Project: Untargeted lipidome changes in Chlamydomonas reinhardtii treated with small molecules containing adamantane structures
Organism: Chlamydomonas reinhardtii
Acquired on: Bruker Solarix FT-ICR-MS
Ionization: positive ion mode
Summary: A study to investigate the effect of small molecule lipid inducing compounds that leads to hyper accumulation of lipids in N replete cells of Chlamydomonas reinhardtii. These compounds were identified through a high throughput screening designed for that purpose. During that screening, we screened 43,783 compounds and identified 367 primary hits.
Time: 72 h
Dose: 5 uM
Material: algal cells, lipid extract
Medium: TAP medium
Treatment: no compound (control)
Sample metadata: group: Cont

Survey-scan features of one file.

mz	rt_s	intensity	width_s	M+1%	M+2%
742.646	1525	2.9e6	7	49	-
704.507	1526	7.1e6	13	43	-
247.506	1526	4.4e6	16	-	-
704.411	1526	3.7e6	12	-	-
1500.038	1526	3.0e6	16	99	45
352.235	1526	2.2e6	13	-	-
758.365	1526	7.1e6	4	-	-
189.651	1526	6.8e6	8	-	-
379.237	1526	3.2e6	5	-	-
843.522	1527	6.5e6	14	52	19
253.187	1527	3.7e6	15	-	-
732.292	1527	2.8e6	8	60	-
408.288	1527	2.3e6	14	-	-
704.489	1528	1.0e7	13	-	-
183.138	1528	7.5e6	4	-	-
816.433	1528	3.3e6	15	-	-
189.659	1528	2.7e6	13	-	-
421.821	1528	2.6e6	13	53	-
421.831	1528	2.5e6	15	46	-
953.569	1528	2.4e6	3	-	-
151.720	1528	2.2e6	8	-	-
1445.764	1528	2.2e6	12	87	-
189.645	1528	9.3e6	11	-	-
760.414	1528	9.1e6	17	-	-
189.642	1528	7.8e6	11	-	-
761.567	1528	6.5e6	15	18	-
253.180	1528	4.0e6	14	-	-
189.892	1528	3.3e6	14	-	-
756.542	1528	3.2e6	21	-	-
952.501	1528	2.5e6	13	-	-
733.738	1528	2.4e6	5	-	-
189.896	1528	2.1e6	15	-	-
395.282	1528	2.0e6	22	61	-
791.570	1529	8.6e6	18	-	-
843.455	1529	6.5e6	15	55	16
1471.988	1529	3.7e6	14	82	-
860.579	1529	3.5e6	10	-	-
731.472	1529	2.0e6	11	-	-
780.495	1529	2.0e6	19	60	-
252.852	1530	7.3e6	15	-	-
952.569	1530	5.2e6	18	-	-
704.362	1530	3.7e6	14	41	-
1407.951	1530	2.6e6	13	92	-
1516.085	1530	2.4e6	15	101	62
252.841	1530	2.4e6	11	54	-
183.139	1530	1.1e7	3	-	-
252.846	1530	7.8e6	12	-	-
183.134	1530	3.9e6	3	-	-
790.490	1530	3.8e6	17	53	-
730.470	1531	4.7e6	13	-	-
748.504	1531	4.5e6	48	-	-
408.816	1531	4.2e6	19	49	-
1923.869	1531	2.9e6	7	-	-
1932.163	1532	5.3e6	7	-	-
926.494	1532	3.9e6	9	-	-
780.535	1532	2.9e6	24	55	-
861.582	1532	2.1e6	9	-	-
1936.336	1532	6.0e6	7	-	-
705.494	1532	5.2e6	17	-	-
758.245	1532	4.9e6	3	147	-
379.740	1532	2.7e6	17	-	-
647.121	1532	2.2e6	4	-	-
183.385	1532	1.9e6	8	-	-
759.345	1533	7.3e6	7	-	-
244.509	1533	5.8e6	10	-	-
1474.021	1533	5.7e6	19	-	-
183.389	1533	5.0e6	9	-	-
252.884	1533	4.5e6	15	-	-
758.305	1534	9.3e6	6	-	-
183.140	1534	5.6e6	5	-	-
1439.032	1534	2.6e6	11	-	-
792.554	1534	2.4e6	9	-	-
1490.041	1534	1.0e7	11	-	-
244.515	1534	6.7e6	11	-	-
730.504	1534	5.9e6	16	-	-
732.852	1534	2.3e6	3	-	-
733.914	1534	2.0e6	5	93	-
183.393	1535	7.3e6	6	-	-
732.298	1535	6.8e6	14	-	-
1462.017	1535	2.2e6	8	96	-
1394.930	1535	2.1e6	11	-	-
704.477	1536	1.0e7	9	30	-
1475.027	1536	5.4e6	18	50	-
1940.529	1536	4.6e6	7	-	-
183.163	1536	2.8e6	4	-	-
379.806	1536	6.4e6	19	-	-
183.410	1536	4.6e6	4	-	-
1438.002	1536	3.5e6	10	75	-
380.290	1536	2.6e6	10	-	-
860.634	1537	7.3e6	18	-	-
792.597	1537	6.1e6	19	-	-
366.744	1537	4.7e6	8	-	-
758.798	1537	4.3e6	9	-	-
758.861	1537	3.5e6	7	35	-
759.212	1537	3.1e6	9	-	-
758.920	1537	3.0e6	3	-	-
253.206	1537	2.8e6	22	-	-
379.824	1538	3.9e6	13	-	-
1435.956	1538	3.3e6	5	97	-
816.584	1538	6.1e6	10	-	-
861.608	1538	3.3e6	9	-	-
183.163	1538	2.9e6	5	-	-
860.576	1538	2.9e6	9	-	-
1465.378	1538	2.5e6	10	50	-
647.055	1538	2.2e6	4	-	-
1490.017	1539	1.1e7	7	122	-
367.279	1539	1.1e7	26	-	-
408.843	1539	5.1e6	13	36	-
367.298	1539	4.4e6	14	-	-
272.571	1539	3.0e6	11	-	-
272.562	1539	2.3e6	11	-	-
732.175	1539	2.2e6	15	-	-
367.315	1539	2.0e6	9	-	-
408.824	1540	1.1e7	12	45	-
818.538	1540	9.2e6	9	-	-
183.406	1540	9.1e6	11	-	-
927.556	1540	8.3e6	24	-	-
818.456	1540	7.5e6	25	-	-
818.685	1540	6.9e6	13	-	-
183.410	1540	5.7e6	6	-	-
730.531	1540	5.4e6	10	-	-
1463.742	1540	4.1e6	12	-	-
861.637	1540	3.8e6	21	-	-
408.862	1540	3.3e6	11	-	-
735.603	1540	2.9e6	16	-	-
732.894	1540	2.5e6	20	-	-
1463.501	1540	2.4e6	11	76	-
733.763	1540	2.1e6	8	-	-
732.907	1540	2.1e6	21	-	-
735.412	1540	4.0e6	23	-	-
732.041	1540	2.9e6	18	-	-
732.132	1540	2.7e6	15	-	-
758.671	1541	6.7e6	5	-	-
1463.656	1541	5.6e6	20	100	48
755.530	1541	4.1e6	17	54	-
1464.369	1541	3.8e6	13	-	-
408.783	1541	3.0e6	22	-	-
893.492	1541	3.0e6	37	75	-
366.030	1541	2.5e6	11	-	-
729.538	1541	2.3e6	11	-	-
817.679	1542	1.1e7	12	-	-
819.634	1542	8.1e6	25	24	-
154.870	1542	2.9e6	20	-	-
732.852	1542	2.7e6	15	-	-
154.865	1542	2.4e6	21	-	-
1463.377	1542	2.4e6	15	-	-
732.880	1542	2.3e6	21	61	-
154.873	1542	2.1e6	11	-	-
183.398	1542	8.0e6	11	-	-
1487.003	1542	2.6e6	11	-	-
734.772	1542	2.4e6	11	-	-
1604.027	1542	2.2e6	12	-	-
734.160	1542	1.9e6	8	-	-
819.610	1543	9.8e6	13	-	-
754.526	1543	9.2e6	16	-	-
817.758	1543	2.4e6	10	-	-
183.394	1544	1.0e7	20	-	-
395.305	1544	5.5e6	3	-	-
732.839	1544	2.5e6	23	66	-
732.948	1544	1.9e6	7	-	-
244.217	1544	7.8e6	17	58	-
366.735	1544	7.2e6	16	-	-
732.160	1544	3.1e6	23	-	-
183.400	1545	8.1e6	11	-	-
244.504	1545	2.8e6	3	-	-
734.225	1545	2.6e6	11	-	-
820.612	1545	2.1e6	16	-	-
776.566	1545	2.0e6	20	51	-
734.345	1546	6.0e6	16	19	-
244.180	1546	4.9e6	9	-	-
244.549	1546	3.8e6	14	-	-
817.374	1546	3.5e6	18	-	-
733.124	1546	2.7e6	17	-	-
366.715	1546	2.6e6	7	-	-
1487.031	1546	2.2e6	9	-	-
244.863	1546	2.0e6	28	-	-
244.510	1546	9.7e6	17	-	-
183.390	1546	7.3e6	19	-	-
734.649	1546	5.0e6	15	-	-
244.856	1546	3.3e6	26	-	-
718.499	1546	2.7e6	11	-	-
733.069	1546	2.6e6	15	-	-
791.428	1546	2.6e6	27	-	-
928.564	1546	2.5e6	22	-	-
733.015	1546	2.2e6	7	-	-
733.097	1546	2.2e6	19	-	-
1394.917	1546	2.0e6	4	-	-
732.960	1546	1.9e6	15	-	-
926.331	1547	2.2e6	27	-	-
791.642	1547	2.1e6	3	42	-
733.787	1548	4.4e6	5	-	-
817.739	1548	2.7e6	3	-	-
754.377	1548	2.6e6	23	46	-
733.083	1548	2.3e6	17	-	-
733.030	1548	2.0e6	19	-	-
732.975	1548	2.0e6	21	-	-
758.654	1548	4.7e6	3	-	-
743.467	1548	2.1e6	12	-	-
732.920	1548	2.0e6	23	-	-
844.633	1549	3.3e6	7	-	-
732.251	1550	4.1e6	5	-	-
366.786	1550	1.1e7	3	-	-
395.807	1550	3.3e6	8	-	-
816.598	1550	3.1e6	13	-	-
754.518	1551	8.7e6	17	45	-
706.494	1551	5.0e6	8	-	-
183.161	1551	3.0e6	5	-	-
836.622	1551	2.9e6	7	-	-
379.280	1552	1.1e7	9	46	-
244.212	1552	1.1e7	14	-	-
790.610	1552	8.5e6	8	-	-
154.872	1552	2.9e6	5	-	-
792.552	1552	2.4e6	12	-	-
272.549	1552	2.3e6	21	56	-
183.156	1552	1.1e7	3	-	-
754.482	1552	9.0e6	16	47	-
926.488	1552	7.7e6	17	60	-
408.813	1552	5.9e6	11	54	-
844.589	1552	2.4e6	9	40	-
678.650	1552	2.2e6	5	-	-
872.469	1553	1.1e7	21	33	-
367.264	1553	1.0e7	35	-	-
732.264	1553	5.9e6	5	-	-
735.570	1553	5.6e6	10	-	-
678.623	1553	4.5e6	11	48	-
862.586	1553	4.4e6	17	67	-
435.763	1553	3.3e6	19	56	-
154.875	1553	2.8e6	6	-	-
893.427	1553	2.7e6	51	-	-
927.415	1553	2.1e6	22	-	-
732.318	1554	1.0e7	5	-	-
733.625	1554	7.7e6	3	-	-
408.800	1554	7.2e6	33	55	-
862.641	1554	4.3e6	13	75	32
183.133	1554	4.2e6	5	-	-
154.873	1554	3.3e6	7	-	-
395.784	1554	2.7e6	4	-	-
889.655	1554	2.1e6	11	-	-
366.787	1554	8.8e6	5	-	-
733.662	1554	4.1e6	5	-	-
754.431	1554	2.8e6	21	-	-
790.441	1554	2.3e6	7	-	-
755.545	1554	2.1e6	9	-	-
732.304	1555	4.4e6	5	47	14
926.412	1555	3.6e6	21	-	-
706.544	1556	3.6e6	24	44	-
872.350	1556	1.9e6	13	-	-
790.490	1556	5.9e6	13	50	-
593.583	1556	5.5e6	11	44	13
647.250	1556	2.3e6	3	-	-
678.671	1557	6.9e6	9	47	12
395.282	1557	4.7e6	7	-	-
366.801	1557	4.5e6	5	26	-
836.577	1557	3.1e6	15	-	-
366.745	1557	2.4e6	8	26	-
732.246	1557	2.0e6	3	-	-
843.635	1558	3.4e6	7	-	-
1944.704	1558	3.0e6	51	-	-
678.583	1558	2.8e6	10	46	-
679.642	1558	2.1e6	3	-	-
837.633	1558	2.0e6	7	-	-
888.675	1558	3.4e6	8	76	-
894.513	1558	2.4e6	45	-	-
734.390	1559	2.0e6	8	-	-
1923.793	1560	2.8e6	7	-	-
706.508	1560	2.1e6	9	-	-
435.746	1560	5.8e6	44	55	-
888.595	1560	2.9e6	17	68	-
836.629	1560	2.9e6	7	-	-
862.642	1562	5.1e6	6	-	-
366.254	1562	3.4e6	10	-	-
862.524	1562	2.5e6	17	-	-
926.520	1562	3.2e6	3	59	-
244.193	1562	2.8e6	9	-	-
746.554	1562	2.7e6	9	-	-
863.665	1562	2.3e6	10	-	-
889.651	1562	2.2e6	6	90	-
893.486	1563	3.4e6	8	-	-
872.405	1564	6.4e6	45	33	-
862.661	1564	3.8e6	6	-	-
812.558	1565	3.5e6	11	-	-
395.282	1565	2.9e6	9	-	-
366.299	1566	3.5e6	7	-	-
838.609	1567	2.9e6	6	-	-
682.498	1567	2.2e6	6	-	-
871.402	1568	1.1e7	45	-	-
732.405	1568	7.2e6	7	49	-
682.542	1568	5.1e6	23	-	-
862.635	1568	3.0e6	3	-	-
872.493	1568	9.1e6	3	34	-
720.511	1568	6.8e6	15	51	-
720.560	1568	6.0e6	26	-	-
720.461	1569	4.0e6	23	46	-
720.538	1570	9.0e6	19	43	-
682.515	1570	3.5e6	12	51	-
683.545	1570	2.2e6	24	34	-
1932.124	1571	5.5e6	45	-	-
1451.681	1571	2.0e6	11	-	-
1936.297	1572	6.0e6	51	-	-
1940.489	1572	4.7e6	51	-	-
1809.950	1572	2.4e6	10	-	-
748.491	1574	3.7e6	8	-	-
854.624	1574	3.6e6	7	-	-
721.563	1574	2.7e6	27	-	-
748.417	1575	2.1e6	41	-	-
817.547	1575	1.9e6	9	-	-
882.661	1576	3.3e6	5	-	-
749.494	1576	2.0e6	4	-	-
814.571	1577	3.4e6	9	-	-
840.675	1577	2.8e6	6	-	-
795.547	1578	5.7e6	4	-	-
865.653	1578	5.6e6	9	-	-
1450.796	1578	5.2e6	29	92	-
853.625	1578	2.6e6	15	-	-
838.636	1578	1.1e7	15	63	-
880.543	1578	1.1e7	14	67	22
795.486	1578	5.0e6	14	-	-
854.677	1578	4.1e6	15	55	-
855.652	1578	2.6e6	15	56	-
906.569	1578	2.2e6	17	62	-
838.534	1579	6.9e6	15	63	-
906.633	1579	3.3e6	18	60	-
419.308	1579	2.9e6	17	64	-
932.642	1579	2.7e6	20	63	-
406.321	1579	2.5e6	14	55	-
891.662	1579	2.4e6	7	-	-
854.595	1579	2.3e6	18	-	-
795.602	1580	8.9e6	15	59	21
406.292	1580	7.6e6	15	53	-
838.586	1580	6.2e6	19	64	-
440.317	1580	4.9e6	14	69	-
906.721	1580	4.0e6	19	69	-
748.510	1580	3.8e6	5	-	-
890.606	1580	3.5e6	19	65	-
796.548	1580	3.1e6	5	33	-
406.315	1580	3.0e6	14	55	-
890.545	1580	2.6e6	18	63	-
647.602	1580	2.3e6	2	-	-
440.333	1580	2.3e6	12	64	-
814.561	1580	2.2e6	9	35	-
853.572	1580	2.0e6	12	-	-
864.680	1580	1.1e7	19	59	-
864.541	1580	6.7e6	21	60	-
796.489	1580	2.9e6	14	32	-
397.780	1580	2.7e6	11	58	-
854.649	1581	4.3e6	17	-	-
932.733	1581	3.6e6	20	-	-
853.656	1581	2.5e6	17	-	-
1932.139	1582	5.3e6	18	-	-
756.552	1582	2.8e6	19	-	-
890.692	1582	4.9e6	17	71	-
759.572	1582	2.8e6	6	-	-
749.506	1582	2.1e6	11	-	-
812.462	1582	2.0e6	16	63	-
1808.002	1583	4.6e6	15	-	-
933.737	1583	2.4e6	21	-	-
1810.011	1584	3.4e6	17	50	-
432.314	1584	2.7e6	20	60	-
1186.695	1584	2.1e6	10	66	-
748.500	1584	4.0e6	11	-	-
1808.400	1584	2.1e6	21	71	-
864.598	1585	8.6e6	17	57	-
772.585	1585	2.0e6	12	61	-
1809.003	1586	5.8e6	15	-	-
766.628	1586	4.7e6	8	74	-
1923.834	1586	3.0e6	51	-	-
767.580	1586	2.9e6	9	30	-
647.511	1586	2.8e6	4	-	-
1185.691	1586	2.5e6	11	-	-
762.592	1586	2.3e6	8	-	-
756.500	1586	2.5e6	7	54	-
1453.721	1587	6.0e6	9	-	-
746.519	1587	6.0e6	7	47	-
710.525	1587	3.4e6	13	-	-
1450.703	1587	2.7e6	11	-	-
735.432	1588	3.9e6	6	-	-
792.615	1588	5.4e6	9	-	-
840.681	1588	5.1e6	9	-	-
934.657	1588	2.2e6	14	-	-
737.532	1588	2.0e6	4	-	-
893.510	1589	3.3e6	40	-	-
928.540	1589	2.3e6	8	-	-
1452.418	1590	4.0e6	23	-	-
908.736	1590	2.4e6	15	67	-
354.262	1590	9.0e6	18	44	-
908.653	1590	2.0e6	17	56	-
746.552	1591	9.8e6	20	49	-
746.468	1592	4.8e6	16	48	46
1453.651	1592	4.0e6	7	53	-
373.267	1592	2.7e6	15	-	-
767.520	1592	2.5e6	19	-	-
840.665	1592	7.2e6	4	-	-
841.681	1592	4.1e6	12	-	-
892.705	1592	3.9e6	11	67	-
1453.422	1592	3.5e6	22	-	-
244.879	1592	2.9e6	2	-	-
367.328	1592	2.7e6	2	-	-
420.316	1592	1.9e6	14	56	-
793.528	1593	2.6e6	13	-	-
794.580	1593	2.3e6	11	-	-
